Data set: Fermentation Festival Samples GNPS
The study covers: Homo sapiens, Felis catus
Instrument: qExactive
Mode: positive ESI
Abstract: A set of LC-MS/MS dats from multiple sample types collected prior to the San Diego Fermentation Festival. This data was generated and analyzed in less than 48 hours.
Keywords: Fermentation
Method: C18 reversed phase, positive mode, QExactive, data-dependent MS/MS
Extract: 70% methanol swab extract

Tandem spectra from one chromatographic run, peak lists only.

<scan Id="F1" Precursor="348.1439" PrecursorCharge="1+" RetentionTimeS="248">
<productMz>165.0545 149.0596 121.0285 105.0338 173.1172 155.1065</productMz>
<RelativeIntensity>1000 798 202 73 44 30</RelativeIntensity>
</scan>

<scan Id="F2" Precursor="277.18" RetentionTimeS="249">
<productMz>277.1772 135.1168 121.1013 107.0858 149.1324 109.1015 147.1168 105.0702 119.0857 133.1012 259.2054 137.0959 161.1322 213.1281 177.1276 163.1479 195.1168 159.1165 145.1011 185.1320 131.0856 123.1167 175.1477 171.1164 111.0808 171.1383 163.1110 151.1121 117.0696 109.0649 189.1268 149.0959 221.1533 177.0905 207.1375 235.1690</productMz>
<RelativeIntensity>1000 137 98 97 92 52 43 42 40 40 37 29 27 27 24 23 23 23 22 21 21 20 19 18 18 17 17 16 15 14 14 14 14 14 13 13</RelativeIntensity>
</scan>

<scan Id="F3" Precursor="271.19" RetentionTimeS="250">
<productMz>240.2319 254.2475 137.1323</productMz>
<RelativeIntensity>1000 151 54</RelativeIntensity>
</scan>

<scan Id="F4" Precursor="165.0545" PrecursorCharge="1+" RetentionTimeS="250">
<productMz>165.0545 121.0285 141.9783 118.9632 111.0442</productMz>
<RelativeIntensity>1000 518 160 16 16</RelativeIntensity>
</scan>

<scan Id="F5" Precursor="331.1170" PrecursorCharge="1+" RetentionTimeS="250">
<productMz>165.0545 149.0596 121.0285 105.0338</productMz>
<RelativeIntensity>1000 805 306 143</RelativeIntensity>
</scan>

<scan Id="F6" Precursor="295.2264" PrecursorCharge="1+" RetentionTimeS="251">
<productMz>277.2156 209.1170 121.1012 107.0858 109.1014 125.0961 135.1167 137.0958 149.1323 133.1012 147.1166 151.1118 119.0856 163.1116 111.0806 259.2052 161.1328 105.0703 127.1118 177.1272 165.1275 123.0805 295.2257 175.1478 177.1635 123.1168 145.1009 125.0598 171.1165 159.1167 181.1219 241.1946 139.1117 109.0651 231.2102 135.0803</productMz>
<RelativeIntensity>1000 564 531 516 489 445 380 321 307 297 293 271 270 244 244 234 206 193 190 179 176 174 164 158 150 150 147 146 139 138 137 126 108 106 104 103</RelativeIntensity>
</scan>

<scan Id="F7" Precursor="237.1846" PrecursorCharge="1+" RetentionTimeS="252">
<productMz>151.1116 127.1118 133.1012 145.1011 109.0650 155.1066 109.1014 107.0858 123.1170 105.0704 121.1013 159.1167 201.1638 125.0960 237.1841 143.1063 119.0857 123.0807 219.1743 135.1160 139.1119 177.1272 111.0807 147.1165</productMz>
<RelativeIntensity>1000 701 459 259 254 242 215 186 168 160 155 102 100 99 99 98 84 72 66 64 39 34 32 32</RelativeIntensity>
</scan>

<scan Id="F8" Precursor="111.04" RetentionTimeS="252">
<productMz>102.5230 102.2102</productMz>
<RelativeIntensity>1000 972</RelativeIntensity>
</scan>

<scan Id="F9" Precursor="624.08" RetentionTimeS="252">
<productMz>262.2138 323.2663 263.2173 324.2705 264.2296</productMz>
<RelativeIntensity>1000 447 128 76 32</RelativeIntensity>
</scan>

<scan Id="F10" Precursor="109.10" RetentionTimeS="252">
<productMz>109.1014 107.0857</productMz>
<RelativeIntensity>1000 50</RelativeIntensity>
</scan>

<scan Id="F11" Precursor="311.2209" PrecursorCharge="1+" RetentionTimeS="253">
<productMz>275.2000 149.0959 293.2104 107.0858 125.0961 133.1011 257.1898 109.1015 177.1272 121.1013 247.2054 147.1167 163.1114 119.0856 135.1165 145.1008 229.1947 141.0909 105.0701 159.1161 151.1113 111.0807 179.1060 137.0960 311.2185 131.0856 173.1315 155.1064 127.1117 161.0957 123.0806 139.1112 189.1119 123.1165 135.0803 181.1223</productMz>
<RelativeIntensity>1000 358 322 317 308 305 260 218 202 197 181 179 164 162 159 153 152 144 137 135 125 119 114 114 109 107 97 96 93 90 90 89 85 80 79 79</RelativeIntensity>
</scan>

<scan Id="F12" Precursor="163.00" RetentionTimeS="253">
<productMz>139.9820 116.9663 105.0338</productMz>
<RelativeIntensity>1000 268 108</RelativeIntensity>
</scan>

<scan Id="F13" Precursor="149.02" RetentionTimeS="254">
<productMz>105.0337 149.0233 121.0285</productMz>
<RelativeIntensity>1000 323 51</RelativeIntensity>
</scan>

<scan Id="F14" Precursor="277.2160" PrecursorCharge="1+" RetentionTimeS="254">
<productMz>277.2157 135.1167 121.1012 107.0858 149.1323 133.1011 259.2050 147.1166 109.1014 119.0857 161.1323 105.0702 137.0596 137.0958 163.1113 145.1010 241.1947 159.1167 163.1481 151.1117 177.1272 175.1475 131.0854 125.0960 217.1950 185.1328 235.1690 123.1168 171.1165 221.1534 175.1115 157.1013 123.0801 161.0961 165.1273 173.1321</productMz>
<RelativeIntensity>1000 428 364 347 329 212 204 186 178 171 144 141 133 123 116 110 102 98 93 91 89 87 76 75 74 68 67 63 62 60 56 56 51 51 51 50</RelativeIntensity>
</scan>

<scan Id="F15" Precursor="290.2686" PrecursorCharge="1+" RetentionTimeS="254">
<productMz>254.2472 272.2579 290.2685 242.2473 236.2366 224.2367 109.1012 237.2202 226.2525 121.1014 135.1163 228.2315</productMz>
<RelativeIntensity>1000 645 568 214 154 117 66 57 56 44 32 31</RelativeIntensity>
</scan>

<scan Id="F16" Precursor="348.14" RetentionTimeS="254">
<productMz>149.0596 165.0544 121.0284 105.0337</productMz>
<RelativeIntensity>1000 972 108 108</RelativeIntensity>
</scan>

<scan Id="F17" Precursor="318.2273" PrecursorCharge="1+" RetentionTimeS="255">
<productMz>125.0961 143.1064 107.0857 212.2369 113.0961 237.1835 113.0598 277.1413 141.0907 123.0810 312.6724</productMz>
<RelativeIntensity>1000 720 553 326 72 69 62 60 50 40 33</RelativeIntensity>
</scan>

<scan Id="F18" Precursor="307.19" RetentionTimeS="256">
<productMz>307.1877 205.1219 289.1795 163.0750 191.1066 107.0859 109.1014 271.1689 261.1838 135.0801 243.1743 163.1113 105.0703 137.0961 125.0962 153.0907 149.0959 289.2144 123.0803 133.1010 119.0855 147.1169 121.0648 151.0752 171.1013 165.0906 151.1111 121.1010 219.1378 264.2315 193.1223 159.1166 109.0648 177.1269 175.1111 135.1165</productMz>
<RelativeIntensity>1000 899 849 395 233 228 202 189 174 144 135 113 112 108 105 93 92 87 83 82 80 76 70 70 69 68 68 65 65 61 61 60 58 55 53 36</RelativeIntensity>
</scan>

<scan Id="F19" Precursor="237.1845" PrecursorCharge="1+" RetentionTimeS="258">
<productMz>151.1115 127.1118 133.1010 107.0857 109.1013 145.1009 109.0651 155.1062 121.1012 105.0703 123.1170 179.1062 237.1846 135.1168 143.1065 159.1162 119.0857 219.1741 123.0803 201.1633 125.0960 177.1631 163.1112 177.1276 117.0700 139.1118 131.0854 127.0749 135.0803 149.0961 191.1435 219.1380 161.1320 191.1785 149.1328 147.1163</productMz>
<RelativeIntensity>1000 631 385 339 294 247 228 222 214 197 197 195 166 165 143 140 136 129 119 119 110 100 54 52 52 50 47 42 42 42 41 40 39 38 35 34</RelativeIntensity>
</scan>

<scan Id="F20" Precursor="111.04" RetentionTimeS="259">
<productMz>105.0717</productMz>
<RelativeIntensity>1000</RelativeIntensity>
</scan>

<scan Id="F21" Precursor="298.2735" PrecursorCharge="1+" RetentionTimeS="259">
<productMz>280.2629 278.2474 250.2526 298.2732 262.2520 260.2367 109.1015</productMz>
<RelativeIntensity>1000 133 119 92 81 74 42</RelativeIntensity>
</scan>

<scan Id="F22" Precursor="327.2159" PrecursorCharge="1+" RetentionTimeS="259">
<productMz>291.1949 273.1850 245.1896 263.2003 168.9608 121.1013 109.1015 137.0959 111.0806 133.1012 107.0859 135.1165 119.0860 225.0231 165.0912 125.0958 179.1060 147.1166 193.1221 163.1120 309.2045 255.1741 167.1067 105.0702 123.0804 153.0905 175.1120 151.1112 149.0960 227.1793 139.1116 161.1321 131.0856 155.1063 145.1012 217.1949</productMz>
<RelativeIntensity>1000 558 503 467 459 414 367 366 328 325 323 304 294 283 276 255 243 239 231 223 217 215 212 209 205 202 202 199 195 185 185 160 158 152 146 145</RelativeIntensity>
</scan>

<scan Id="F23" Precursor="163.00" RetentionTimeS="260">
<productMz>139.9820 116.9663 105.0337</productMz>
<RelativeIntensity>1000 262 200</RelativeIntensity>
</scan>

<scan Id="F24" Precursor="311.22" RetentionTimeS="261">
<productMz>311.2183 275.2000 127.1117 293.2100 155.1065 109.1014 209.1169 107.0857 125.0961 121.1011 219.0539 237.1112 149.0959 165.1272 135.1167 133.1011 163.1114 123.0803 119.0858 159.1164 247.2048 147.1166 270.1384 135.0800 139.1116 151.1118 131.0854 167.1059 111.0804 105.0702 257.1891 137.0957 123.1167 145.1008 195.1376 149.1322</productMz>
<RelativeIntensity>1000 327 282 274 192 190 160 146 139 133 133 114 112 101 101 93 92 89 86 79 78 76 75 73 70 68 66 65 64 63 61 60 60 60 55 52</RelativeIntensity>
</scan>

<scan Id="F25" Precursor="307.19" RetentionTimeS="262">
<productMz>307.1878 289.1793 191.1063 271.1689 261.1844 243.1738 205.1215 207.1010 177.0908 133.1012 145.1008 119.0855 107.0858 111.0807 135.0802 179.1064 109.1014 159.1164 229.1945 105.0700 163.0751 159.0802 157.0858 125.0960 121.0649 153.0908 121.1012 147.1166 137.0960 151.1115 139.0751 131.0858 163.1117 173.1324 173.0956 135.1167</productMz>
<RelativeIntensity>1000 529 422 217 198 159 148 123 121 111 108 105 104 103 100 100 93 91 90 89 88 87 85 79 77 77 76 72 72 72 68 68 66 65 59 57</RelativeIntensity>
</scan>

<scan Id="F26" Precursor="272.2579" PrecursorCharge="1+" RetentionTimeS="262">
<productMz>254.2473 224.2369 236.2368 272.2579 109.1014 107.0858 121.1013</productMz>
<RelativeIntensity>1000 255 171 168 42 39 36</RelativeIntensity>
</scan>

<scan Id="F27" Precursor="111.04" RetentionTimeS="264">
<productMz>102.9234</productMz>
<RelativeIntensity>1000</RelativeIntensity>
</scan>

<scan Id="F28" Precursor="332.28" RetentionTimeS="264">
<productMz>279.2314 113.0963 109.1014 135.1167 133.1011 173.1170 261.2207 149.1323 121.1012 155.1064 107.0857 123.1168 125.0961 137.1323 153.1273 243.2104 161.1323 149.0598 147.1167 188.1279 233.2266 119.0857 173.1320 167.1431 151.1118 151.1481 139.1115 179.1428 189.1119 149.0963 176.9893 167.1063 163.1480 105.0703 165.1272 177.1275</productMz>
<RelativeIntensity>1000 544 500 329 314 304 271 245 239 225 211 208 180 179 178 168 156 114 114 111 96 87 82 82 80 79 78 77 77 74 73 71 70 68 68 67</RelativeIntensity>
</scan>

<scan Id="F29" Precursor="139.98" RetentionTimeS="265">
<productMz>116.9663 139.9820</productMz>
<RelativeIntensity>1000 706</RelativeIntensity>
</scan>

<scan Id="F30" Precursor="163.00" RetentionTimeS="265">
<productMz>139.9821 116.9663 105.0338</productMz>
<RelativeIntensity>1000 276 204</RelativeIntensity>
</scan>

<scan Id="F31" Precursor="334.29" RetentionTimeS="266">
<productMz>316.2841 298.2735 334.2946 280.2629 109.1015 173.1170 250.2524 155.1064 251.2370 102.0551 212.2369 262.2521 123.1161</productMz>
<RelativeIntensity>1000 360 296 143 97 86 71 53 46 45 39 31 30</RelativeIntensity>
</scan>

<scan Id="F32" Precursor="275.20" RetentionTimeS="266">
<productMz>275.2001 147.1167 149.0961 119.0855 133.1011 105.0702 211.2054 109.1014 107.0494 107.0858 159.1164 131.0855 121.1012 257.1900 163.1115 145.1012 161.1321 123.1172 173.1318 229.1945 117.0701 187.1114 135.1165 123.0803 203.1792 135.0803 175.1115 183.1164 239.1788 191.1426 157.1009 137.0961 171.1162 169.1010 117.0185 137.1321</productMz>
<RelativeIntensity>1000 262 251 229 222 221 191 176 176 175 159 136 132 131 104 104 91 86 84 76 76 73 62 61 57 54 50 49 48 48 46 44 44 43 39 37</RelativeIntensity>
</scan>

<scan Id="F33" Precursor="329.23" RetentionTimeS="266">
<productMz>174.9920 176.9890 293.2109 100.9888 116.9950 275.2010 265.2160 252.9978 109.1016 155.1067</productMz>
<RelativeIntensity>1000 499 150 116 73 62 45 45 41 36</RelativeIntensity>
</scan>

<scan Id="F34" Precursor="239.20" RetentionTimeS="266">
<productMz>211.2054 109.1014 203.1794 123.1170 147.1168 133.1011 121.1012 123.0806 119.0856 221.1891 105.0336 137.0964 107.0859 163.0751 137.1323 105.0701 111.1169 161.1325 179.1790 193.1953 177.1037 221.1532 175.1482 151.1115 135.1169 109.0648</productMz>
<RelativeIntensity>1000 430 299 225 162 158 144 140 139 118 117 115 107 101 100 98 92 76 71 68 61 52 52 52 50 46</RelativeIntensity>
</scan>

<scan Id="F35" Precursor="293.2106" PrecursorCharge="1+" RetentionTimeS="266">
<productMz>275.2002 149.0959 107.0858 107.0494 133.1012 163.1115 147.1167 105.0702 119.0856 151.1117 125.0961 293.2095 109.1014 159.1165 121.1012 145.1012 229.1944 131.0854 177.1275 191.1424 161.1324 137.0960 257.1894 173.1322 135.0802 223.1328 175.1118 135.1170 117.0699 187.1117 247.2053 111.0805 161.0955 149.1324 123.0807 109.0652</productMz>
<RelativeIntensity>1000 927 526 501 413 386 382 367 331 305 296 293 273 256 252 219 216 215 213 193 187 185 181 162 153 140 133 130 126 112 97 91 89 88 87 87</RelativeIntensity>
</scan>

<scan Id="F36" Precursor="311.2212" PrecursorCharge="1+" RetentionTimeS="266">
<productMz>293.2106 275.2001 109.1014 311.2188 139.1117 155.1065 151.1118 125.0962 133.1012 137.0960 121.1013 107.0858 163.1116 159.1168 107.0494 119.0858 257.1893 247.2050 135.1169 149.0961 177.1273 209.1170 127.1117 147.1166 161.0962 191.1426 167.1063 131.0856 111.0806 145.1011 229.1953 105.0700 153.0907 165.1276 135.0803 123.0806</productMz>
<RelativeIntensity>1000 950 702 661 454 450 383 379 329 329 326 318 309 263 259 255 247 229 226 223 219 211 206 184 184 176 174 174 168 147 145 142 139 139 133 132</RelativeIntensity>
</scan>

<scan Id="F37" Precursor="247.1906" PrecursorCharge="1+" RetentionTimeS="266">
<productMz>155.1429 229.1789 173.1535 137.1324 124.0869 103.0756 109.1015 133.1012 107.0857 145.1009</productMz>
<RelativeIntensity>1000 744 374 312 261 103 77 62 31 31</RelativeIntensity>
</scan>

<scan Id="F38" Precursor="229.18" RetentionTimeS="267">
<productMz>229.1794 155.1428 173.1534 109.1015 103.0756 137.1324 113.0600 165.1637 173.1173 119.0856 117.0910 175.1475 155.1062 193.1585 123.1170 133.1012 171.0438 111.0807</productMz>
<RelativeIntensity>1000 353 294 234 130 117 86 47 41 31 31 31 23 21 21 13 13 12</RelativeIntensity>
</scan>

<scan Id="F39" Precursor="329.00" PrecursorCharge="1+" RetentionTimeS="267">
<productMz>174.9919 176.9887 293.2105 265.2157 100.9885 275.1998 109.1015 165.0654 116.9948 247.1441 125.0960 107.0856 123.1164 155.1065 139.0160</productMz>
<RelativeIntensity>1000 416 206 168 152 98 93 78 45 45 42 33 33 31 31</RelativeIntensity>
</scan>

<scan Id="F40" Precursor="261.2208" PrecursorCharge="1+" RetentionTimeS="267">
<productMz>261.2209 163.1115 243.2103 135.1167 121.1013 147.1169 133.1010 149.0231 161.1322 109.1014 145.1010 175.1481 159.1168 149.1325 107.0860 177.1271 151.1118 173.1323 191.1433 131.0857 205.1588 119.0855 233.2266 201.1635 105.0703 123.0808 187.1481 149.0958 137.1324 203.1791 163.1478 189.1634 165.1269 123.1167 177.1633 117.0703</productMz>
<RelativeIntensity>1000 440 410 181 172 156 138 133 130 122 116 109 108 103 102 101 95 87 87 78 67 65 62 62 56 56 53 51 49 47 46 45 43 39 39 37</RelativeIntensity>
</scan>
